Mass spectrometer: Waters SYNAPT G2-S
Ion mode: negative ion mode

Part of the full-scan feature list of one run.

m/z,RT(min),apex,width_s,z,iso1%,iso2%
334.130,3.15,1.3e3,13,-,-,-
384.072,3.15,4.6e2,40,-,-,-
263.090,3.23,2.8e3,24,-,-,-
164.071,3.23,2.8e3,29,-,-,-
271.117,3.23,2.7e3,13,-,-,-
223.097,3.23,2.6e3,13,-,-,-
425.141,3.23,2.5e3,25,-,-,-
213.112,3.23,1.8e3,57,-,-,-
172.991,3.23,1.2e3,45,-,-,-
121.066,3.23,1.2e3,17,-,-,-
379.195,3.23,7.8e2,54,-,-,-
357.153,3.23,6.8e2,25,-,-,-
155.108,3.29,2.2e3,17,-,-,-
346.131,3.29,1.9e3,20,-,-,-
495.181,3.29,1.4e3,32,-,-,-
355.174,3.29,7.0e2,25,-,-,-
232.058,3.37,2.7e3,25,-,-,-
393.211,3.37,2.4e3,29,-,-,-
333.136,3.37,1.8e3,28,-,-,-
273.169,3.37,1.4e3,24,-,-,-
409.109,3.37,1.2e3,12,-,-,-
471.145,3.37,6.6e2,29,-,-,-
481.101,3.37,5.0e2,32,-,-,-
367.156,3.37,4.8e2,29,-,-,-
431.225,3.43,2.8e3,25,-,-,-
495.221,3.43,2.1e3,17,-,-,-
461.072,3.43,2.0e3,12,-,-,-
215.129,3.43,1.2e3,32,-,-,-
278.101,3.43,1.2e3,32,-,-,-
227.091,3.43,9.7e2,40,-,-,-
496.183,3.43,9.3e2,24,-,-,-
283.155,3.43,5.6e2,45,-,-,-
477.176,3.49,2.2e3,12,-,-,-
251.090,3.49,1.7e3,40,-,-,-
347.132,3.49,1.5e3,20,-,-,-
305.101,3.49,1.4e3,20,-,-,-
333.191,3.49,1.3e3,37,-,-,-
307.115,3.49,1.3e3,40,-,-,-
181.123,3.49,9.7e2,45,-,-,-
435.185,3.49,7.8e2,40,-,-,-
521.181,3.49,6.7e2,32,-,-,-
359.169,3.57,1.5e3,69,-,-,-
451.120,3.57,1.4e3,20,-,-,-
497.236,3.57,1.1e3,17,-,-,-
419.093,3.57,1.1e3,21,-,-,-
405.117,3.57,9.4e2,37,-,-,-
506.223,3.57,8.7e2,25,-,-,-
430.178,3.57,4.9e2,85,-,-,-
355.102,3.63,2.8e3,28,-,-,-
223.096,3.63,2.3e3,21,-,-,-
313.164,3.63,1.3e3,37,-,-,-
261.074,3.63,9.0e2,37,-,-,-
213.077,3.63,7.7e2,20,-,-,-
241.144,3.63,4.7e2,32,-,-,-
135.045,3.71,2.2e3,17,-,-,-
303.053,3.71,1.5e3,24,-,-,-
151.076,3.71,1.1e3,28,-,-,-
355.038,3.71,7.8e2,37,-,-,-
333.153,3.77,1.7e3,25,-,-,-
297.169,3.77,1.5e3,24,-,-,-
267.085,3.77,9.5e2,37,-,-,-
287.185,3.77,9.5e2,37,-,-,-
443.174,3.77,8.2e2,32,-,-,-
297.043,3.77,6.5e2,33,-,-,-
291.126,3.77,6.1e2,48,-,-,-
180.973,3.77,4.1e2,57,-,-,-
403.098,3.85,2.1e3,12,-,-,-
392.180,3.85,1.5e3,24,-,-,-
317.159,3.85,1.4e3,24,-,-,-
235.097,3.85,1.4e3,17,-,-,-
203.071,3.85,1.2e3,57,-,-,-
473.164,3.85,6.7e2,32,-,-,-
324.122,3.85,6.1e2,28,-,-,-
353.124,3.85,3.3e2,37,-,-,-
213.113,3.90,2.3e3,28,-,-,-
171.102,3.90,2.1e3,25,-,-,-
407.135,3.90,1.3e3,28,-,-,-
289.072,3.90,8.0e2,20,-,-,-
131.035,3.90,5.9e2,60,-,-,-
403.232,3.90,4.9e2,24,-,-,-
391.142,3.90,4.4e2,24,-,-,-
499.177,3.90,4.1e2,85,-,-,-
445.204,3.96,2.7e3,15,-,-,-
441.172,3.96,1.5e3,24,-,-,-
393.211,3.96,1.4e3,15,-,-,-
497.105,3.96,1.1e3,20,-,-,-
322.132,3.96,1.0e3,28,-,-,-
331.137,3.96,7.9e2,17,-,-,-
467.113,3.96,7.0e2,28,-,-,-
558.058,3.96,4.7e2,20,-,-,-
499.215,4.04,2.3e3,17,-,-,-
267.121,4.04,2.3e3,20,-,-,-
311.147,4.04,2.1e3,17,-,-,-
483.185,4.04,1.7e3,25,-,-,-
237.112,4.04,1.7e3,37,-,-,-
389.216,4.04,1.6e3,13,-,-,-
297.132,4.04,9.1e2,42,-,-,-
196.097,4.04,7.3e2,40,-,-,-
114.027,4.04,7.1e2,32,-,-,-
547.100,4.04,4.9e2,24,-,-,-
423.123,4.04,4.6e2,35,-,-,-
333.130,4.04,3.3e2,32,-,-,-
186.930,4.04,2.6e2,37,-,-,-
293.100,4.10,2.2e3,17,-,-,-
179.071,4.10,2.0e3,21,-,-,-
249.112,4.10,1.2e3,32,-,-,-
195.102,4.10,8.9e2,13,-,-,-
471.079,4.18,1.4e3,24,-,-,-
229.107,4.18,1.2e3,17,-,-,-
295.116,4.18,1.0e3,17,-,-,-
348.146,4.18,7.3e2,62,-,-,-
243.878,4.18,4.6e2,40,-,-,-
242.943,4.18,3.2e2,25,-,-,-
512.058,4.18,2.9e2,17,-,-,-
316.121,4.24,1.6e3,25,-,-,-
413.216,4.24,1.2e3,28,-,-,-
231.050,4.24,1.1e3,45,-,-,-
331.175,4.24,9.7e2,28,-,-,-
311.114,4.24,6.2e2,52,-,-,-
489.096,4.24,3.2e2,52,-,-,-
485.070,4.32,1.6e3,24,-,-,-
331.077,4.32,9.2e2,28,-,-,-
235.095,4.32,7.9e2,45,-,-,-
607.233,4.32,7.6e2,28,-,-,-
446.208,4.32,7.5e2,72,-,-,-
281.138,4.32,5.0e2,28,-,-,-
609.247,4.38,8.2e2,28,-,-,-
317.196,4.38,5.6e2,60,-,-,-
649.180,4.38,3.2e2,20,-,-,-
443.153,4.43,2.7e3,20,-,-,-
455.188,4.43,2.7e3,32,-,-,-
447.209,4.43,1.6e3,37,-,-,-
497.236,4.43,1.3e3,15,-,-,-
259.155,4.43,7.3e2,20,-,-,-
415.196,4.43,5.3e2,29,-,-,-
441.138,4.51,2.4e3,20,-,-,-
427.121,4.51,1.8e3,12,-,-,-
349.185,4.51,1.5e3,28,-,-,-
318.136,4.51,1.4e3,17,-,-,-
209.118,4.51,1.3e3,32,-,-,-
439.159,4.51,4.0e2,35,-,-,-
471.184,4.57,2.4e3,32,-,-,-
453.135,4.57,1.6e3,28,-,-,-
327.108,4.57,1.3e3,25,-,-,-
281.102,4.57,1.2e3,37,-,-,-
621.218,4.57,5.9e2,33,-,-,-
643.198,4.57,5.8e2,28,-,-,-
339.141,4.57,5.7e2,40,-,-,-
301.165,4.57,4.2e2,25,-,-,-
232.561,4.57,2.9e2,52,-,-,-
334.132,4.65,2.5e3,33,-,-,-
387.183,4.65,2.5e3,17,-,-,-
376.168,4.65,1.2e3,17,-,-,-
427.177,4.65,1.1e3,29,-,-,-
157.013,4.65,9.5e2,17,-,-,-
320.153,4.65,4.4e2,20,-,-,-
491.211,4.71,2.5e3,32,-,-,-
505.100,4.71,1.4e3,24,-,-,-
387.128,4.71,1.1e3,45,-,-,-
423.165,4.71,9.4e2,12,-,-,-
513.194,4.71,8.1e2,29,-,-,-
212.003,4.71,7.6e2,32,-,-,-
574.194,4.79,1.8e3,15,-,-,-
447.126,4.79,1.3e3,33,-,-,-
495.143,4.85,2.1e3,20,-,-,-
285.079,4.85,1.5e3,17,-,-,-
257.138,4.85,1.4e3,28,-,-,-
445.166,4.85,8.0e2,12,-,-,-
451.123,4.85,4.7e2,33,-,-,-
273.170,4.91,2.3e3,15,-,-,-
490.076,4.91,1.6e3,28,-,-,-
367.136,4.91,1.2e3,20,-,-,-
486.074,4.91,6.8e2,33,-,-,-
441.158,4.91,2.3e2,28,-,-,-
541.263,4.99,2.6e3,37,-,-,-
201.113,4.99,1.8e3,12,-,-,-
257.175,4.99,1.6e3,32,-,-,-
287.149,4.99,1.4e3,17,-,-,-
451.139,4.99,1.2e3,17,-,-,-
475.111,4.99,1.1e3,33,-,-,-
475.197,4.99,6.3e2,37,-,-,-
135.045,4.99,5.1e2,20,-,-,-
304.913,4.99,2.5e2,44,-,-,-
339.867,4.99,2.5e2,61,-,-,-
253.144,5.05,9.2e2,21,-,-,-
251.129,5.05,6.2e2,17,-,-,-
262.112,5.05,6.1e2,32,-,-,-
399.164,5.05,5.8e2,32,-,-,-
306.136,5.05,4.1e2,25,-,-,-
230.147,5.05,2.5e2,28,-,-,-
137.097,5.13,2.7e3,23,-,-,-
181.087,5.13,2.6e3,17,-,-,-
388.168,5.13,2.0e3,17,-,-,-
183.102,5.13,1.9e3,36,-,-,-
371.134,5.13,1.8e3,13,-,-,-
207.065,5.13,1.1e3,20,-,-,-
267.158,5.13,1.1e3,28,-,-,-
447.184,5.19,1.8e3,20,1,27,-
401.181,5.19,1.8e3,20,-,-,-
427.153,5.19,1.3e3,20,-,-,-
130.966,5.19,1.2e3,122,-,-,-
195.913,5.19,1.1e3,40,-,-,-
501.193,5.19,1.0e3,35,-,-,-
611.266,5.19,9.9e2,20,-,-,-
545.202,5.19,6.7e2,12,-,-,-
167.918,5.19,2.5e2,52,-,-,-
635.056,5.26,2.3e3,20,-,-,-
239.129,5.26,8.9e2,15,-,-,-
347.207,5.26,6.6e2,15,-,-,-
447.162,5.26,4.1e2,25,-,-,-
577.025,5.32,2.7e3,23,-,-,-
360.238,5.32,2.5e3,15,-,-,-
181.123,5.32,1.9e3,20,-,-,-
327.076,5.32,1.8e3,28,-,-,-
388.045,5.32,1.7e3,12,-,-,-
387.200,5.32,1.7e3,37,-,-,-
515.056,5.32,1.6e3,25,-,-,-
471.186,5.38,1.2e3,36,-,-,-
289.884,5.38,5.8e2,41,-,-,-
209.079,5.46,2.5e3,25,-,-,-
235.925,5.46,1.3e3,45,-,-,-
239.902,5.46,1.3e3,60,-,-,-
243.879,5.46,5.1e2,60,-,-,-
485.164,5.52,2.8e3,16,-,-,-
174.956,5.52,2.7e3,77,-,-,-
145.931,5.52,2.0e3,90,-,-,-
248.959,5.52,1.0e3,32,-,-,-
101.941,5.52,9.4e2,45,-,-,-
146.961,5.52,7.4e2,36,-,-,-
151.923,5.52,7.3e2,37,-,-,-
242.943,5.52,6.8e2,77,-,-,-
180.973,5.52,6.2e2,28,-,-,-
316.947,5.52,5.6e2,68,-,-,-
186.930,5.52,3.6e2,45,-,-,-
153.092,5.60,2.3e3,20,-,-,-
357.154,5.60,1.2e3,20,-,-,-
281.149,5.60,9.3e2,20,-,-,-
289.066,5.66,2.6e3,28,-,-,-
273.043,5.66,2.3e3,17,-,-,-
181.086,5.66,2.0e3,25,-,-,-
205.087,5.66,1.2e3,17,-,-,-
523.218,5.66,1.1e3,25,-,-,-
283.049,5.66,1.0e3,37,-,-,-
207.102,5.66,1.0e3,28,-,-,-
265.144,5.66,5.7e2,28,-,-,-
347.995,5.66,4.0e2,24,-,-,-
274.111,5.74,2.4e3,33,-,-,-
427.177,5.74,2.1e3,12,-,-,-
401.168,5.74,7.4e2,20,-,-,-
217.017,5.79,2.6e3,24,-,-,-
325.128,5.79,1.9e3,20,-,-,-
323.147,5.79,4.9e2,12,-,-,-
194.905,5.79,3.8e2,97,-,-,-
451.157,5.85,2.5e3,20,-,-,-
453.136,5.85,2.3e3,24,-,-,-
455.152,5.85,2.1e3,15,-,-,-
397.148,5.85,1.2e3,33,-,-,-
247.095,5.85,1.2e3,25,-,-,-
333.134,5.85,4.8e2,28,-,-,-
533.129,5.85,4.3e2,20,-,-,-
415.158,5.93,2.2e3,20,-,-,-
349.149,5.93,2.0e3,22,-,-,-
427.155,5.93,1.4e3,25,-,-,-
495.180,5.93,1.0e3,44,-,-,-
275.090,5.93,8.3e2,28,-,-,-
317.195,5.93,8.2e2,37,-,-,-
231.553,5.93,6.9e2,29,-,-,-
253.107,5.99,2.6e3,24,-,-,-
284.149,5.99,2.1e3,32,-,-,-
398.125,5.99,1.3e3,20,-,-,-
283.153,5.99,7.6e2,25,-,-,-
515.210,5.99,5.9e2,37,-,-,-
461.198,6.07,1.6e3,41,-,-,-
128.035,6.07,1.3e3,17,-,-,-
255.122,6.13,2.0e3,20,-,-,-
297.132,6.13,1.6e3,29,-,-,-
457.169,6.13,1.4e3,32,-,-,-
335.170,6.13,1.1e3,22,-,-,-
238.078,6.13,1.1e3,24,-,-,-
320.152,6.21,2.8e3,20,-,-,-
445.169,6.21,2.7e3,20,-,-,-
211.097,6.21,2.6e3,24,-,-,-
235.133,6.21,2.4e3,41,-,-,-
375.201,6.21,2.2e3,37,-,-,-
395.188,6.21,1.8e3,25,-,-,-
215.128,6.21,1.6e3,25,-,-,-
532.285,6.21,1.5e3,24,-,-,-
348.148,6.21,1.2e3,32,-,-,-
505.189,6.21,1.2e3,37,-,-,-
479.152,6.21,7.7e2,29,-,-,-
389.215,6.27,2.6e3,24,-,-,-
193.087,6.27,1.9e3,12,-,-,-
271.191,6.27,1.1e3,25,-,-,-
519.240,6.27,1.0e3,16,-,-,-
245.080,6.33,2.3e3,21,-,-,-
525.231,6.33,2.1e3,45,-,-,-
331.175,6.33,1.9e3,16,-,-,-
309.133,6.33,1.8e3,25,-,-,-
485.201,6.33,1.6e3,33,-,-,-
344.153,6.33,1.4e3,32,-,-,-
279.121,6.33,1.4e3,41,-,-,-
463.216,6.33,1.1e3,58,-,-,-
421.205,6.33,1.0e3,52,-,-,-
511.215,6.33,8.6e2,37,-,-,-
423.165,6.41,2.7e3,21,-,-,-
349.186,6.41,2.5e3,17,-,-,-
397.185,6.41,2.5e3,16,-,-,-
471.221,6.41,2.1e3,49,-,-,-
453.137,6.41,1.7e3,16,-,-,-
487.216,6.41,1.6e3,33,-,-,-
177.092,6.41,1.3e3,24,-,-,-
355.174,6.41,9.8e2,29,-,-,-
199.133,6.41,9.4e2,65,-,-,-
227.164,6.41,8.1e2,21,-,-,-
517.225,6.41,6.3e2,46,-,-,-
531.278,6.47,2.4e3,29,-,-,-
276.127,6.47,1.4e3,17,-,-,-
362.164,6.47,1.3e3,34,-,-,-
301.164,6.47,1.1e3,33,-,-,-
357.190,6.47,9.0e2,37,-,-,-
295.154,6.55,2.6e3,75,-,-,-
627.337,6.55,2.1e3,34,-,-,-
312.126,6.55,2.1e3,29,-,-,-
533.293,6.55,1.6e3,49,-,-,-
325.201,6.55,1.4e3,70,-,-,-
523.215,6.55,1.1e3,71,-,-,-
265.144,6.61,2.7e3,34,-,-,-
461.183,6.61,2.4e3,42,-,-,-
376.179,6.61,2.2e3,21,-,-,-
311.149,6.61,2.0e3,33,-,-,-
239.165,6.61,1.7e3,33,-,-,-
367.175,6.61,1.6e3,34,-,-,-
440.170,6.61,1.6e3,29,-,-,-
267.159,6.61,1.6e3,49,-,-,-
547.215,6.61,1.5e3,33,-,-,-
327.217,6.61,1.2e3,46,-,-,-
545.259,6.70,2.4e3,29,-,-,-
567.278,6.70,2.3e3,20,-,-,-
367.211,6.70,2.1e3,20,-,-,-
211.134,6.70,2.0e3,37,-,-,-
491.211,6.70,1.9e3,45,-,-,-
361.185,6.70,1.9e3,86,-,-,-
387.239,6.70,1.8e3,29,-,-,-
458.209,6.70,1.7e3,41,-,-,-
489.232,6.70,1.6e3,70,-,-,-
479.189,6.70,1.5e3,78,-,-,-
485.272,6.70,1.5e3,37,-,-,-
325.165,6.70,1.4e3,25,-,-,-
323.149,6.70,1.3e3,29,-,-,-
473.204,6.70,1.1e3,25,-,-,-
399.200,6.70,1.1e3,53,-,-,-
348.185,6.70,1.1e3,33,-,-,-
309.170,6.70,1.0e3,81,-,-,-
287.185,6.70,9.8e2,41,-,-,-
497.236,6.70,9.3e2,100,-,-,-
555.278,6.70,8.5e2,24,-,-,-
371.243,6.70,8.1e2,49,-,-,-
411.238,6.76,2.7e3,20,-,-,-
295.121,6.76,2.7e3,20,-,-,-
483.185,6.76,2.2e3,20,-,-,-
237.111,6.76,2.2e3,17,-,-,-
401.217,6.76,1.4e3,37,-,-,-
343.211,6.76,1.1e3,82,-,-,-
513.231,6.76,1.1e3,34,-,-,-
500.253,6.76,1.1e3,44,-,-,-
805.361,6.76,9.9e2,36,-,-,-
280.621,6.76,9.1e2,41,-,-,-
329.195,6.76,8.8e2,37,-,-,-
385.222,6.76,7.9e2,58,-,-,-
391.232,6.81,2.7e3,16,-,-,-
415.232,6.81,2.4e3,29,-,-,-
346.167,6.81,2.2e3,33,-,-,-
557.294,6.81,2.0e3,34,-,-,-
103.004,6.81,1.5e3,66,-,-,-
475.253,6.81,1.4e3,53,-,-,-
311.186,6.81,1.3e3,41,-,-,-
341.160,6.81,1.2e3,20,-,-,-
131.035,6.81,1.0e3,44,-,-,-
337.164,6.81,1.0e3,37,-,-,-
427.232,6.81,9.2e2,75,-,-,-
403.233,6.81,9.1e2,78,-,-,-
281.175,6.81,8.3e2,49,-,-,-
519.315,6.90,2.6e3,24,-,-,-
251.165,6.90,2.3e3,46,-,-,-
451.193,6.90,2.1e3,24,-,-,-
553.264,6.90,1.7e3,37,-,-,-
449.180,6.90,1.6e3,20,-,-,-
349.201,6.90,1.6e3,22,-,-,-
453.247,6.90,1.2e3,32,-,-,-
503.284,6.90,1.1e3,32,-,-,-
429.247,6.90,1.1e3,41,-,-,-
353.160,6.90,1.0e3,29,-,-,-
477.268,6.90,1.0e3,41,-,-,-
441.247,6.90,9.6e2,49,-,-,-
438.183,6.90,9.1e2,20,-,-,-
501.268,6.90,8.7e2,34,-,-,-
511.217,6.96,2.8e3,17,-,-,-
497.200,6.96,2.1e3,41,-,-,-
379.193,6.96,1.9e3,29,-,-,-
287.612,6.96,1.7e3,17,-,-,-
